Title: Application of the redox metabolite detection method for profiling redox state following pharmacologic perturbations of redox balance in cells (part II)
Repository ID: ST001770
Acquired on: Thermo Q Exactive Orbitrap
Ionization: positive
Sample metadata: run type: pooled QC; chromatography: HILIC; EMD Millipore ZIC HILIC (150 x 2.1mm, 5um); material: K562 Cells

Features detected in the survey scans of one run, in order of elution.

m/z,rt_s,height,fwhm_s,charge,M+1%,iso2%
388.803,1178,1.8e5,9,-,-,-
366.821,1178,8.2e4,9,-,-,-
202.892,1178,5.2e4,9,-,-,-
340.831,1178,5.2e4,9,-,-,-
156.945,1178,3.6e4,9,-,-,-
178.903,1178,3.6e4,13,-,-,-
404.777,1180,1.6e5,9,-,-,-
284.837,1180,1.3e5,11,-,-,-
444.769,1180,1.2e5,9,-,-,-
460.743,1180,1.1e5,9,-,-,-
526.716,1180,1.1e5,9,-,-,-
542.690,1180,9.6e4,9,-,-,-
218.891,1180,5.6e4,9,-,-,-
228.195,1180,4.0e4,41,-,-,-
316.814,1180,3.8e4,9,-,-,-
162.899,1183,3.9e5,44,-,-,-
338.805,1183,3.0e5,13,-,-,-
420.751,1183,1.7e5,13,-,-,-
78.956,1183,1.5e5,31,-,-,-
382.795,1183,1.4e5,11,-,-,-
340.804,1183,9.5e4,11,-,-,-
482.751,1183,8.3e4,11,-,-,-
544.752,1183,5.5e4,13,-,-,-
149.117,1183,4.8e4,44,-,-,-
478.715,1183,4.7e4,11,-,-,-
582.707,1183,4.5e4,15,-,-,-
238.891,1183,4.0e4,9,-,-,-
216.867,1185,3.7e5,39,-,-,-
260.857,1185,8.2e4,39,-,-,-
476.718,1185,7.9e4,11,-,-,-
520.707,1185,6.3e4,13,-,-,-
682.661,1185,4.8e4,26,-,-,-
560.660,1185,4.2e4,20,-,-,-
606.751,1185,4.1e4,11,-,-,-
462.768,1185,3.7e4,13,-,-,-
98.984,1185,3.5e4,15,-,-,-
354.779,1187,3.4e5,35,-,-,-
300.811,1187,2.1e5,37,-,-,-
218.865,1187,9.0e4,37,-,-,-
622.725,1187,8.6e4,31,-,-,-
558.663,1187,8.6e4,33,-,-,-
360.813,1187,7.2e4,35,-,-,-
562.723,1187,7.0e4,28,-,-,-
400.767,1187,6.9e4,31,-,-,-
538.681,1187,6.5e4,20,-,-,-
782.618,1187,4.7e4,28,-,-,-
101.060,1187,3.7e4,24,-,-,-
398.769,1189,1.9e5,33,-,-,-
498.725,1189,1.3e5,31,-,-,-
574.636,1189,1.2e5,24,-,-,-
460.769,1189,9.4e4,33,-,-,-
698.635,1189,8.0e4,22,-,-,-
492.691,1189,7.8e4,28,-,-,-
494.689,1189,6.7e4,24,-,-,-
576.635,1189,5.9e4,22,-,-,-
700.635,1189,5.3e4,24,-,-,-
738.590,1189,5.1e4,22,-,-,-
265.179,1189,3.6e4,37,-,-,-
243.980,1191,2.3e5,26,-,-,-
232.040,1191,1.0e5,33,-,-,-
545.666,1191,4.9e4,17,-,-,-
774.546,1191,4.3e4,22,-,-,-
799.590,1191,4.1e4,11,-,-,-
510.663,1191,4.1e4,17,-,-,-
544.667,1191,3.8e4,11,-,-,-
209.153,1191,3.5e4,41,-,-,-
414.743,1193,2.9e5,22,-,-,-
476.743,1193,1.8e5,22,-,-,-
234.839,1193,1.7e5,20,-,-,-
180.871,1193,1.4e5,24,-,-,-
416.741,1193,1.3e5,24,-,-,-
478.741,1193,8.8e4,22,-,-,-
752.565,1193,8.6e4,15,-,-,-
454.697,1193,8.1e4,20,-,-,-
590.610,1193,8.0e4,20,-,-,-
640.697,1193,7.4e4,22,-,-,-
508.665,1193,6.7e4,17,-,-,-
836.547,1193,6.4e4,22,-,-,-
318.782,1193,6.1e4,20,-,-,-
600.679,1193,5.5e4,24,-,-,-
592.608,1193,5.2e4,17,-,-,-
654.609,1193,5.1e4,17,-,-,-
638.635,1193,4.9e4,17,-,-,-
400.243,1193,3.8e4,11,-,-,-
245.978,1193,3.8e4,15,-,-,-
599.680,1193,3.8e4,20,-,-,-
374.749,1193,3.7e4,13,-,-,-
370.753,1196,4.4e5,22,-,-,-
316.785,1196,3.8e5,22,-,-,-
276.831,1196,3.6e5,22,-,-,-
376.787,1196,3.4e5,22,-,-,-
96.928,1196,2.5e5,22,-,-,-
576.699,1196,1.9e5,20,-,-,-
514.699,1196,1.8e5,20,1,25,52
138.919,1196,1.7e5,26,-,-,-
452.699,1196,1.7e5,20,-,-,-
372.751,1196,1.7e5,22,-,-,-
638.698,1196,1.5e5,20,-,-,-
676.653,1196,1.5e5,20,-,-,-
614.654,1196,1.5e5,20,-,-,-
552.655,1196,1.5e5,17,-,-,-
277.094,1196,1.3e5,35,-,-,-
198.923,1196,1.2e5,28,-,-,-
378.785,1196,1.2e5,22,-,-,-
278.829,1196,1.2e5,17,-,-,-
560.725,1196,1.1e5,31,-,-,-
798.592,1196,1.0e5,22,-,-,-
652.611,1196,1.0e5,17,-,-,-
660.681,1196,9.8e4,26,-,-,-
776.610,1196,9.8e4,17,-,-,-
678.652,1196,9.6e4,17,-,-,-
714.609,1196,9.0e4,20,-,-,-
578.697,1196,8.6e4,20,-,-,-
338.831,1196,7.6e4,20,-,-,-
778.609,1196,7.4e4,15,-,-,-
736.592,1196,7.1e4,24,-,-,-
760.636,1196,6.8e4,24,-,-,-
250.807,1196,5.5e4,33,-,-,-
525.690,1196,5.3e4,15,-,-,-
680.655,1196,4.8e4,20,-,-,-
438.787,1196,4.7e4,24,-,-,-
637.667,1196,4.2e4,11,-,-,-
854.520,1196,4.1e4,15,-,-,-
707.622,1196,4.1e4,15,-,-,-
757.599,1196,4.0e4,11,-,-,-
618.653,1196,3.9e4,17,-,-,-
538.744,1196,3.8e4,13,-,-,-
624.723,1196,3.7e4,24,-,-,-
533.677,1196,3.7e4,13,-,-,-
332.161,1198,3.4e5,33,1,22,-
536.682,1198,1.2e5,28,-,-,-
252.048,1198,1.1e5,35,-,-,-
598.681,1198,9.3e4,28,-,-,-
554.653,1198,8.4e4,17,1,31,-
194.877,1198,8.2e4,42,-,-,-
814.566,1198,7.9e4,20,-,-,-
616.652,1198,7.8e4,20,-,-,-
438.723,1198,7.7e4,28,-,-,-
636.637,1198,7.3e4,26,-,-,-
800.591,1198,7.0e4,20,-,-,-
754.563,1198,6.9e4,17,-,-,-
716.608,1198,6.5e4,15,-,-,-
254.864,1198,6.5e4,37,-,-,-
852.521,1198,5.7e4,15,-,-,-
674.587,1198,5.5e4,17,-,-,-
648.658,1198,5.2e4,11,-,-,-
898.549,1198,5.1e4,17,-,-,-
762.635,1198,5.1e4,20,-,-,-
576.664,1198,5.1e4,28,-,-,-
838.545,1198,5.0e4,22,-,-,-
662.679,1198,4.8e4,24,-,-,-
534.676,1198,4.7e4,13,-,-,-
125.090,1198,4.5e4,28,-,-,-
288.006,1198,3.8e4,22,-,-,-
676.621,1198,3.8e4,9,-,-,-
676.584,1198,3.8e4,13,-,-,-
588.689,1198,3.5e4,9,-,-,-
776.542,1198,3.5e4,13,-,-,-
575.666,1198,3.4e4,11,-,-,-
436.725,1200,1.8e5,31,-,-,-
356.777,1200,1.2e5,35,-,-,-
816.565,1200,6.1e4,15,-,-,-
176.867,1200,5.3e4,22,-,-,-
500.723,1200,4.7e4,31,-,-,-
215.157,1200,3.4e4,11,-,-,-
684.199,1200,3.4e4,11,-,-,-
582.707,1202,3.7e4,15,-,-,-
454.724,1204,5.9e4,33,-,-,-
336.810,1204,4.5e4,28,-,-,-
146.171,1207,5.1e4,13,-,-,-
478.715,1207,4.7e4,11,-,-,-
418.755,1207,3.7e4,28,-,-,-
234.865,1209,7.3e4,33,-,-,-
542.690,1209,5.7e4,18,-,-,-
332.788,1209,5.7e4,33,-,-,-
372.778,1209,5.6e4,24,-,-,-
340.803,1209,5.0e4,17,-,-,-
282.839,1211,4.1e5,18,-,-,-
284.837,1211,8.5e4,20,-,-,-
250.843,1211,7.0e4,37,-,-,-
274.858,1211,6.7e4,15,-,-,-
172.919,1211,6.5e4,42,-,-,-
290.831,1211,6.0e4,33,-,-,-
438.750,1211,5.4e4,20,-,-,-
460.744,1211,5.4e4,15,-,-,-
482.751,1211,5.1e4,20,-,-,-
212.851,1211,4.9e4,37,-,-,-
234.833,1211,4.8e4,18,-,-,-
422.749,1211,4.3e4,20,-,-,-
212.912,1211,3.5e4,24,-,-,-
200.894,1213,1.8e5,22,-,-,-
322.831,1213,1.3e5,18,-,-,-
404.777,1213,8.8e4,13,-,-,-
356.804,1213,6.9e4,20,-,-,-
238.890,1213,6.8e4,20,-,-,-
444.769,1213,4.5e4,9,-,-,-
422.776,1213,4.3e4,18,-,-,-
366.821,1213,4.1e4,13,-,-,-
152.920,1213,4.0e4,24,-,-,-
526.716,1213,3.9e4,11,-,-,-
174.896,1213,3.8e4,31,-,-,-
550.216,1213,3.7e4,52,-,-,-
290.799,1213,3.6e4,11,-,-,-
226.158,1213,3.4e4,39,-,-,-
196.878,1215,7.6e4,18,-,-,-
300.840,1215,6.9e4,20,-,-,-
388.803,1215,6.8e4,13,-,-,-
316.814,1215,6.7e4,18,-,-,-
340.830,1215,5.6e4,22,-,-,-
144.174,1215,3.4e4,22,-,-,-
124.087,1218,4.2e5,66,1,7,-
218.891,1218,9.9e4,20,-,-,-
306.857,1218,8.6e4,22,-,-,-
146.925,1218,7.4e4,28,-,-,-
258.883,1218,6.6e4,20,-,-,-
421.334,1218,4.4e4,90,-,-,-
218.859,1218,4.4e4,15,-,-,-
684.200,1218,3.9e4,42,-,-,-
268.863,1218,3.8e4,13,-,-,-
266.865,1220,1.9e5,22,-,-,-
202.917,1220,1.2e5,28,1,14,-
234.869,1220,8.4e4,18,-,-,-
156.945,1220,7.3e4,28,-,-,-
178.903,1220,6.6e4,33,-,-,-
250.891,1222,1.4e5,33,-,-,-
184.920,1222,1.1e5,33,-,-,-
234.922,1222,4.6e4,26,-,-,-
406.802,1222,4.5e4,15,-,-,-
372.829,1222,3.8e4,15,-,-,-
180.904,1224,7.2e4,33,-,-,-
146.159,1224,4.9e4,31,-,-,-
218.895,1226,8.7e4,31,-,-,-
196.938,1226,5.7e4,28,-,-,-
324.857,1226,4.4e4,31,-,-,-
285.183,1226,3.8e4,42,-,-,-
242.910,1228,7.3e4,24,-,-,-
290.884,1228,5.7e4,26,-,-,-
312.899,1228,4.0e4,31,-,-,-
242.878,1228,4.0e4,22,-,-,-
222.916,1228,4.0e4,24,-,-,-
390.828,1228,3.5e4,18,-,-,-
119.085,1231,1.3e5,72,-,-,-
284.866,1231,4.6e4,33,-,-,-
212.084,1231,4.1e4,9,-,-,-
219.195,1233,4.0e4,63,-,-,-
300.644,1233,3.4e4,39,-,-,-
202.886,1235,3.6e4,26,-,-,-
146.159,1237,4.7e4,20,-,-,-
146.171,1239,3.8e4,9,-,-,-
127.039,1246,3.5e4,37,-,-,-
